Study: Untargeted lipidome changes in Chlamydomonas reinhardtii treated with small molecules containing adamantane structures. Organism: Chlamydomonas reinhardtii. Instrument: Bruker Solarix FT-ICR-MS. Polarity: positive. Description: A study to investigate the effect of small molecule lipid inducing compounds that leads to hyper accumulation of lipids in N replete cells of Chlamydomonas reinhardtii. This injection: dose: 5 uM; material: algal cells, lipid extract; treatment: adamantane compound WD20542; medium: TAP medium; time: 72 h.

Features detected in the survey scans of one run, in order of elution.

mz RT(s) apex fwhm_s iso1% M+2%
952.588 1536 3.3e6 15 - -
1924.051 1536 2.9e6 11 - -
860.445 1536 2.2e6 17 - -
1009.486 1536 2.0e6 20 73 -
860.510 1537 5.1e6 17 58 -
735.550 1537 5.0e6 25 - -
1009.680 1537 4.1e6 19 78 33
1600.195 1537 2.7e6 17 - -
395.784 1537 2.5e6 23 - -
183.152 1537 2.4e6 6 - -
732.790 1537 1.9e6 17 - -
732.337 1538 6.4e6 11 - -
754.522 1538 4.0e6 23 - -
366.804 1538 3.6e6 20 29 -
395.296 1538 2.5e6 22 - -
645.453 1538 2.4e6 7 - -
732.250 1538 2.2e6 3 - -
732.765 1538 1.7e6 7 - -
910.720 1538 4.2e6 17 - -
579.520 1538 4.1e6 13 42 -
927.581 1538 3.2e6 20 - -
430.299 1538 3.1e6 15 54 -
926.414 1538 2.7e6 25 - -
244.214 1538 2.0e6 9 - -
1626.210 1538 1.9e6 28 77 -
817.630 1539 4.9e6 11 50 -
1009.572 1539 2.7e6 21 - -
1601.189 1539 1.8e6 6 - -
875.677 1539 1.7e6 18 67 -
733.383 1540 3.8e6 3 - -
1944.929 1540 2.9e6 12 - -
873.538 1540 2.7e6 4 - -
1213.026 1540 1.8e6 8 - -
849.656 1540 7.4e6 10 56 -
244.188 1540 6.8e6 5 - -
780.534 1540 2.9e6 5 - -
614.560 1540 2.6e6 15 - -
755.525 1540 2.0e6 22 - -
1211.057 1540 1.9e6 13 - -
849.596 1541 6.3e6 14 58 -
